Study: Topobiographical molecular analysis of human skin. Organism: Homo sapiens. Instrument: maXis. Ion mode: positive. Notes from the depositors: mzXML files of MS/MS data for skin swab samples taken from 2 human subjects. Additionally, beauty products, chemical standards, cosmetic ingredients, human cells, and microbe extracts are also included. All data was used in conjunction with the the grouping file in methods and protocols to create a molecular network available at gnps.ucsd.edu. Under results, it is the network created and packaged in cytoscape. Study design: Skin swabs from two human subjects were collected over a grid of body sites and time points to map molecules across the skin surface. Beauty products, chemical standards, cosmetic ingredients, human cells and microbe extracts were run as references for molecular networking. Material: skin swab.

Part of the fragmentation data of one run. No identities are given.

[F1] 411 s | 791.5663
133.086:111 177.112:57 221.137:62 239.231:39 243.121:46 283.173:43 283.263:999 284.267:260 287.146:56 305.155:89 331.176:55 375.207:60 393.210:51 419.219:44 437.233:49 481.258:98 543.383:74 783.013:117

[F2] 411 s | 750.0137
111.044:56 133.086:83 134.094:50 175.096:47 283.173:60 283.264:999 284.265:151 285.270:67 375.199:47 481.263:51 525.295:58 708.421:69 738.983:64 739.487:54 741.962:47 747.499:519 747.997:430 748.505:245

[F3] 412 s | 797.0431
133.086:76 134.087:53 177.113:57 239.237:48 283.263:999 284.264:192 285.272:44 481.262:67 752.456:47 752.959:51 785.488:58 793.024:52 793.470:66 794.003:572 794.505:665 795.010:201 795.174:47 795.509:224

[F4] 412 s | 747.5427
133.085:38 144.074:41 177.110:57 199.095:48 223.135:37 261.126:53 283.263:999 284.268:193 305.157:39 375.201:54 419.227:65 437.243:56 570.321:38 638.724:34 675.894:39 687.673:39 738.984:84 739.482:124

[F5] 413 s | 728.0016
133.084:58 177.108:105 243.130:87 261.131:66 283.263:999 284.267:143 393.209:81 437.237:91 525.287:60 544.392:70 716.975:118 717.475:194 719.442:105 719.951:130 725.486:501 725.985:416 726.147:79 726.486:364

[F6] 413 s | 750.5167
133.085:135 181.083:74 239.238:139 243.124:71 283.263:999 284.264:339 331.167:71 375.215:63 437.230:88 481.257:92 708.921:65 730.471:72 739.497:76 741.956:135 747.497:507 747.996:503 748.500:297 748.994:135

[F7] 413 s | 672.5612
101.097:129 115.112:283 133.081:150 134.090:146 173.153:999 174.157:146 231.195:319 232.199:154 233.172:158 283.263:756 284.260:142 289.235:178 290.236:154 331.178:190 347.277:178 349.256:146 655.498:712 656.496:170

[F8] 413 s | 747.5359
95.092:57 133.087:194 137.057:100 177.114:94 241.136:59 243.118:96 283.262:999 283.316:70 284.269:198 287.148:70 437.227:139 481.269:102 525.298:124 738.993:141 739.485:81 741.461:111 744.446:65 745.957:59

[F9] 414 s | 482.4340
127.149:80 133.087:157 134.088:77 177.111:416 239.154:74 265.164:109 271.265:99 283.174:999 284.180:323 297.220:86 377.317:80 399.306:420 400.308:102 401.315:118 444.290:74 465.378:819 466.382:237 467.379:83

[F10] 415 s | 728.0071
133.085:135 255.233:427 283.263:999 284.266:203 287.145:104 331.180:84 337.101:80 437.225:75 481.261:73 686.426:86 716.966:99 717.475:77 719.453:75 719.964:80 720.481:71 725.487:469 725.988:380 726.483:287

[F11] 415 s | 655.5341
101.097:218 115.111:609 116.114:119 117.091:185 133.085:146 159.138:122 173.154:999 174.157:152 175.132:162 231.196:463 231.232:106 233.173:162 283.261:175 289.241:122 291.217:126 415.248:109 641.482:103 642.502:109

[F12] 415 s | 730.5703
133.085:137 233.064:124 255.232:690 257.235:124 283.263:999 284.266:347 305.152:137 327.289:223 375.199:124 382.219:117 481.263:120 713.506:127 719.448:127 719.955:309 720.457:209 721.446:124 727.956:247 728.968:168
